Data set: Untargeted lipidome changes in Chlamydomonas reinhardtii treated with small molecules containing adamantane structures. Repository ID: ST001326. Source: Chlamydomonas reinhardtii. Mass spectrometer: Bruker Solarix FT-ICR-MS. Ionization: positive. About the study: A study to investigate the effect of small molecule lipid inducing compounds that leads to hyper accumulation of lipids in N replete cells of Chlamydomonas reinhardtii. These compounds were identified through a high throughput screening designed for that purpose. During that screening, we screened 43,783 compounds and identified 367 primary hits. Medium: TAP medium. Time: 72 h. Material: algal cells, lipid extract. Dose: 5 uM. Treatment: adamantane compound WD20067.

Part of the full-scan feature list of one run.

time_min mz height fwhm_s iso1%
23.93 1940.593 4.7e6 16 -
23.93 1088.461 2.9e6 12 -
23.93 1087.394 2.3e6 9 -
23.93 2161.752 1.8e6 5 -
23.94 646.989 2.1e6 3 -
23.94 647.926 2.0e6 7 -
23.96 1669.052 2.9e6 27 138
23.96 647.460 2.1e6 9 -
23.96 1784.659 1.8e6 7 -
23.97 447.290 2.4e6 21 -
23.97 979.608 2.0e6 44 -
23.98 893.263 5.7e6 6 -
23.98 1087.458 3.6e6 11 -
23.99 892.479 8.7e6 16 -
23.99 892.357 6.5e6 17 60
23.99 297.845 4.9e6 38 -
23.99 893.025 2.3e6 17 -
24.00 892.422 8.8e6 25 -
24.00 297.830 6.0e6 21 65
24.00 893.984 4.0e6 24 246
24.00 446.225 3.3e6 15 -
24.00 894.021 2.9e6 29 33
24.00 892.985 2.4e6 23 -
24.00 1785.093 1.9e6 9 -
24.01 1784.959 6.2e6 13 -
24.01 223.381 3.7e6 37 -
24.01 894.239 3.5e6 19 57
24.01 223.377 3.3e6 19 -
24.01 297.838 3.1e6 41 65
24.01 2234.169 3.1e6 8 -
24.01 1790.679 3.0e6 22 41
24.01 893.946 2.6e6 16 49
24.01 223.631 1.9e6 31 -
24.01 223.627 1.9e6 21 -
24.01 1340.251 1.8e6 13 132
24.02 893.871 5.6e6 21 34
24.02 1932.211 5.3e6 30 -
24.02 297.852 2.8e6 11 50
24.02 951.468 2.5e6 18 70
24.03 298.179 2.7e6 38 41
24.03 1791.986 2.6e6 24 -
24.04 1789.678 6.6e6 29 -
24.04 893.246 5.5e6 6 -
24.04 446.789 4.5e6 12 23
24.04 951.569 2.0e6 47 84
24.05 1622.898 2.5e6 5 -
24.05 777.467 2.2e6 11 -
24.05 777.361 1.9e6 10 -
24.07 1554.437 9.2e6 11 -
24.07 1936.355 6.0e6 7 -
24.07 894.263 3.9e6 5 -
24.08 777.943 4.0e6 4 87
24.08 1559.768 3.8e6 3 -
24.09 1932.181 5.4e6 7 -
24.09 1928.024 4.2e6 7 -
24.09 1923.885 3.2e6 7 -
24.09 1623.903 3.1e6 6 70
24.11 776.586 7.2e6 23 -
24.11 1483.963 2.7e6 36 -
24.12 1087.483 4.5e6 4 77
24.12 777.865 4.2e6 12 96
24.13 1785.775 7.0e6 5 173
24.13 730.511 6.9e6 9 49
24.13 1556.200 4.9e6 8 96
24.13 1789.782 4.0e6 5 -
24.13 1556.543 2.5e6 11 -
24.13 647.006 2.2e6 5 -
24.13 704.490 2.1e6 6 49
24.13 721.454 1.9e6 4 -
24.13 778.063 1.8e6 11 110
24.14 1785.636 8.0e6 5 -
24.14 777.973 7.9e6 12 104
24.14 776.468 3.1e6 23 -
24.14 1555.103 2.8e6 3 -
24.14 1646.066 2.7e6 11 -
24.14 680.376 2.1e6 11 -
24.15 663.355 6.3e6 11 51
24.15 1613.953 6.0e6 9 124
24.15 680.437 5.1e6 7 43
24.15 777.589 4.0e6 22 110
24.15 1484.966 3.5e6 19 70
24.15 1623.753 2.3e6 5 -
24.15 331.703 2.0e6 13 -
24.15 1623.504 1.9e6 12 70
24.17 1647.487 5.6e6 9 -
24.17 824.535 2.6e6 8 70
24.17 823.905 2.4e6 7 151
24.17 1601.902 2.2e6 7 -
24.17 722.515 2.1e6 9 -
24.17 386.323 2.1e6 7 -
24.17 939.428 2.0e6 9 -
24.17 824.469 2.0e6 4 -
24.18 1649.496 8.1e6 11 64
24.18 776.563 7.3e6 8 43
24.18 721.491 5.5e6 10 61
24.18 1596.997 4.9e6 9 114
24.18 1944.787 3.1e6 20 -
24.18 776.520 3.1e6 7 -
24.18 824.669 3.0e6 7 84
24.18 1531.918 2.7e6 7 100
24.18 1648.319 2.1e6 4 -
24.18 1779.916 2.0e6 3 -
24.18 446.711 1.9e6 9 -
24.18 1761.905 1.9e6 3 86
24.19 1342.872 7.9e6 10 97
24.19 386.286 6.9e6 7 44
24.19 1526.623 3.2e6 7 89
24.19 748.417 2.5e6 13 55
24.19 940.431 2.0e6 6 -
24.19 1649.285 1.9e6 13 81
24.20 1434.979 7.0e6 8 90
24.20 386.278 5.4e6 7 42
24.20 748.488 4.7e6 6 43
24.20 939.526 3.4e6 7 70
24.20 885.497 3.4e6 9 54
24.20 1509.975 3.1e6 12 102
24.20 748.463 3.0e6 8 61
24.20 1532.038 2.9e6 8 94
24.20 777.504 2.7e6 8 -
24.20 960.454 2.5e6 9 59
24.20 1602.909 2.4e6 8 -
24.20 1690.797 2.2e6 3 97
24.20 1763.673 2.1e6 5 88
24.20 824.484 1.9e6 3 85
24.21 960.637 6.6e6 9 58
24.21 1410.932 6.5e6 9 98
24.21 1626.023 5.9e6 10 -
24.21 1812.018 4.6e6 4 -
24.21 1599.010 4.3e6 13 -
24.21 575.494 4.0e6 8 49
24.21 1765.925 3.2e6 3 -
24.21 1811.864 2.9e6 6 122
24.21 1383.896 2.8e6 10 116
24.21 1812.703 2.6e6 9 -
24.21 1763.793 2.3e6 7 -
24.21 1606.950 2.0e6 6 109
24.21 1640.748 1.9e6 5 -
24.22 960.534 4.1e6 9 58
24.22 1632.716 3.0e6 9 116
24.22 1436.909 2.8e6 3 -
24.22 1815.030 2.4e6 4 -
24.22 1296.940 1.9e6 13 87
24.22 1765.792 1.9e6 5 -
24.23 1555.720 5.8e6 4 -
24.23 1690.880 3.4e6 5 99
24.23 1412.853 2.9e6 5 -
24.23 575.476 2.6e6 10 -
24.23 1707.967 2.4e6 3 75
24.23 1707.083 2.2e6 11 -
24.24 730.441 6.5e6 13 48
24.24 599.481 2.5e6 3 -
24.24 721.468 2.4e6 7 68
24.24 714.494 2.2e6 11 -
24.25 1495.015 8.9e6 8 96
24.25 1691.146 7.7e6 9 104
24.25 869.454 7.2e6 10 64
24.25 917.555 6.4e6 11 58
24.25 869.387 3.8e6 9 62
24.25 1812.075 3.6e6 8 -
24.25 1634.826 2.8e6 3 -
24.25 1690.574 2.1e6 7 98
24.25 1632.451 2.0e6 10 122
24.27 910.623 6.1e6 7 54
24.27 1650.909 5.6e6 3 -
24.27 910.532 4.0e6 7 53
24.27 1764.018 3.6e6 5 115
24.27 885.446 3.2e6 13 -
24.27 1923.913 3.1e6 20 -
24.27 1708.090 2.9e6 9 80
24.27 1636.982 2.4e6 9 -
24.27 434.738 2.4e6 9 63
24.27 910.577 2.2e6 8 -
24.27 910.459 2.1e6 7 -
24.28 1936.383 6.0e6 20 -
24.28 1940.577 4.9e6 20 -
24.28 748.507 3.6e6 6 -
24.28 365.252 3.0e6 12 47
24.28 1600.020 2.8e6 16 -
24.28 634.529 2.5e6 17 -
24.28 1213.033 1.9e6 13 103
24.28 1453.962 1.8e6 6 -
24.29 740.399 8.7e6 12 47
24.29 1814.085 3.5e6 8 57
24.29 742.515 3.1e6 16 -
24.29 756.358 2.9e6 6 -
24.29 370.253 2.0e6 6 -
24.30 370.232 5.2e6 12 45
24.30 1658.814 4.8e6 7 99
24.30 1928.052 4.4e6 20 -
24.30 1633.094 2.5e6 6 108
24.31 378.314 3.9e6 10 -
24.31 312.256 3.7e6 10 -
24.31 468.870 3.4e6 11 -
24.31 1534.779 2.2e6 5 59
24.32 187.335 2.3e6 11 -
24.33 941.496 3.8e6 16 61
24.33 599.490 3.2e6 12 -
24.33 816.615 2.5e6 7 -
24.33 370.245 2.0e6 23 -
24.34 1658.525 4.7e6 14 87
24.34 1758.640 3.2e6 11 -
24.34 941.418 2.1e6 14 -
24.34 647.354 2.0e6 7 -
24.34 940.651 2.0e6 7 -
24.35 2216.881 2.1e6 5 -
24.35 312.564 2.0e6 7 -
24.37 756.375 9.0e6 6 -
24.37 312.219 8.2e6 11 49
24.37 814.568 4.5e6 4 -
24.37 234.175 2.9e6 5 -
24.37 187.333 2.0e6 13 -
24.38 234.169 3.5e6 12 -
24.38 2217.851 2.6e6 4 -
24.38 156.109 2.5e6 9 -
24.38 1757.145 2.1e6 10 188
24.39 1855.858 7.2e6 8 -
24.39 759.555 6.8e6 9 -
24.39 936.897 4.4e6 10 35
24.39 1420.970 3.5e6 21 -
24.39 187.336 3.5e6 7 -
24.39 234.411 3.3e6 13 -
24.39 1813.061 2.0e6 10 -
24.40 252.190 7.4e6 9 30
24.40 312.249 6.0e6 11 -
24.40 1854.509 5.8e6 13 129
24.40 234.406 5.1e6 12 -
24.40 252.196 3.8e6 5 -
24.40 871.644 3.7e6 5 -
24.40 436.283 3.5e6 12 37
24.40 189.148 2.2e6 5 -
24.40 312.567 2.2e6 9 -
24.40 936.122 2.0e6 10 -
24.41 941.584 6.6e6 16 59
24.41 1936.353 5.9e6 7 -
24.41 1923.879 3.1e6 7 -
24.41 187.331 2.5e6 11 -
24.41 577.509 2.4e6 13 46
24.42 252.180 8.5e6 23 -
24.42 187.327 3.5e6 11 -
24.42 1741.852 3.5e6 4 -
24.42 312.253 3.4e6 7 31
24.43 252.211 8.3e6 8 -
24.43 936.830 4.8e6 11 49
24.43 814.481 4.5e6 23 -
24.43 407.279 4.0e6 22 53
24.43 468.860 3.9e6 13 -
24.43 2217.804 2.5e6 4 -
24.43 936.985 2.3e6 9 -
24.43 1746.046 2.0e6 3 -
24.43 252.546 1.9e6 10 -
24.44 378.784 9.0e6 13 -
24.44 252.200 8.8e6 4 -
24.44 378.316 7.0e6 9 -
24.44 312.222 5.3e6 11 -
24.44 189.144 4.3e6 7 -
24.44 435.820 3.9e6 19 -
24.45 1418.963 7.0e6 23 99
24.45 1932.208 5.3e6 20 -
24.45 468.371 4.3e6 9 64
24.46 312.194 7.5e6 15 52
24.46 252.514 5.0e6 21 -
24.46 312.544 4.6e6 16 30
24.46 936.194 3.5e6 13 -
24.46 950.485 3.3e6 25 -
24.46 407.295 2.1e6 19 53
24.46 187.324 2.0e6 13 -
24.48 379.261 7.8e6 21 -
24.48 189.148 5.6e6 12 -
24.48 936.263 5.4e6 4 117
24.48 962.644 3.1e6 10 47
24.48 815.484 2.5e6 23 -
24.48 252.169 1.9e6 11 -
24.48 252.534 1.9e6 5 -
24.49 741.486 5.6e6 8 -
24.49 756.239 3.9e6 10 -
24.49 1599.006 2.4e6 13 -
24.49 731.521 2.1e6 4 -
24.49 962.553 1.9e6 11 61
24.50 1675.127 3.2e6 11 97
24.50 756.775 2.9e6 10 -
24.50 816.595 2.4e6 12 -
24.51 1936.404 5.8e6 5 -
24.51 189.388 5.0e6 13 -
24.51 814.417 4.1e6 15 55
24.51 1792.116 3.8e6 15 49
24.51 1944.812 2.8e6 5 -
24.51 189.154 2.7e6 13 -
24.51 936.940 2.7e6 5 51
24.51 151.316 2.6e6 11 -
24.51 936.169 2.6e6 5 -
24.51 290.550 2.5e6 5 -
24.51 756.187 2.4e6 9 -
24.51 151.314 1.9e6 15 -
24.52 756.309 7.4e6 12 62
24.52 759.575 5.4e6 16 -
24.52 757.650 4.7e6 11 37
24.52 1940.597 4.7e6 5 -
24.52 1928.076 4.2e6 5 -
24.52 378.817 3.3e6 16 -
24.52 189.392 3.3e6 13 -
24.52 871.814 2.9e6 4 -
24.52 436.314 2.6e6 8 -
24.53 378.797 3.8e6 11 -
24.53 757.711 2.9e6 8 42
24.53 252.216 2.7e6 14 -
24.54 290.501 7.9e6 35 -
24.54 704.387 6.8e6 12 48
24.54 950.565 6.3e6 19 -
24.54 1687.127 4.5e6 9 85
24.54 252.508 4.3e6 13 -
24.54 740.349 3.1e6 22 46
24.54 1923.934 3.0e6 5 -
24.54 174.307 2.3e6 13 -
24.54 730.391 2.2e6 13 -
24.54 841.573 2.2e6 19 -
24.54 1635.078 2.0e6 14 96
24.54 756.851 1.8e6 6 -
24.55 1932.230 5.2e6 5 -
24.55 1408.038 4.5e6 12 -
24.55 1410.038 2.3e6 10 -
24.55 1649.920 2.3e6 4 -
24.55 798.600 2.3e6 11 48
24.55 871.972 2.1e6 7 55
24.58 290.533 8.4e6 7 -
24.58 730.490 8.0e6 20 54
24.58 704.434 7.8e6 17 45
24.58 352.246 6.3e6 15 43
24.58 1460.048 5.3e6 13 103
24.58 798.550 4.6e6 7 -
24.58 174.310 3.3e6 11 -
24.58 870.567 1.9e6 9 -
24.59 893.500 8.4e6 12 -
24.59 252.174 5.5e6 16 -
24.59 436.308 4.7e6 5 -
24.59 951.563 4.1e6 13 -
24.59 436.784 4.0e6 37 -
24.59 871.826 3.7e6 7 -
24.59 436.323 2.4e6 25 -
24.59 873.672 2.0e6 9 -
24.59 872.133 2.0e6 6 -
24.59 770.542 1.9e6 8 -
24.59 1596.997 1.8e6 13 138
24.60 730.530 6.9e6 6 68
24.60 1535.951 5.9e6 27 -
24.60 378.314 5.9e6 7 -
24.60 1575.036 3.5e6 15 111
24.60 174.316 3.3e6 6 -
24.60 1609.058 2.2e6 10 94
24.61 1611.009 6.0e6 13 107
24.61 1491.983 4.4e6 8 47
24.61 1409.041 4.0e6 12 -
24.61 799.552 2.7e6 9 -
24.61 778.480 2.5e6 14 -
24.61 873.221 1.8e6 13 -
24.62 768.498 5.1e6 8 43
24.62 579.516 3.6e6 7 -
24.62 690.443 2.7e6 10 -
24.62 951.488 2.1e6 21 -
24.62 779.484 2.1e6 12 -
24.63 1622.035 8.3e6 10 109
24.63 768.562 4.5e6 10 49
24.63 352.258 4.0e6 15 39
24.63 757.637 3.0e6 5 -
24.63 1440.939 2.8e6 11 -
24.63 778.546 2.2e6 20 -
24.63 1429.960 2.2e6 11 79
24.63 435.698 2.2e6 13 -
24.63 610.526 2.0e6 9 -
24.64 871.769 8.8e6 5 -
24.64 378.285 8.7e6 9 46
24.64 798.503 7.2e6 11 52
24.64 798.573 6.2e6 17 -
24.64 871.134 4.6e6 5 -
24.64 647.348 2.9e6 4 -
24.64 887.525 2.6e6 16 55
24.64 290.493 2.5e6 13 -
24.64 647.815 2.3e6 5 -
24.64 646.880 2.2e6 5 -
24.64 290.885 2.1e6 8 -
24.64 1577.041 2.1e6 15 -
24.64 774.414 2.1e6 9 53
24.64 1441.987 2.1e6 5 -
24.64 399.260 2.0e6 10 46
24.64 1693.161 1.9e6 13 93
24.65 290.842 9.2e6 33 -
24.65 871.747 9.2e6 5 -
24.65 174.316 4.8e6 9 -
24.65 768.538 3.4e6 9 -
24.65 579.525 3.2e6 4 50
24.65 800.540 2.5e6 11 58
24.65 387.272 2.4e6 11 52
24.65 352.269 2.3e6 10 51
24.65 174.510 2.3e6 29 -
24.66 871.108 4.0e6 3 -
24.66 716.509 3.9e6 13 -
24.66 1526.082 2.4e6 3 65
24.66 1740.794 1.8e6 3 -
24.66 436.814 1.8e6 23 -
24.68 1932.207 5.3e6 10 -
24.68 290.867 4.8e6 9 -
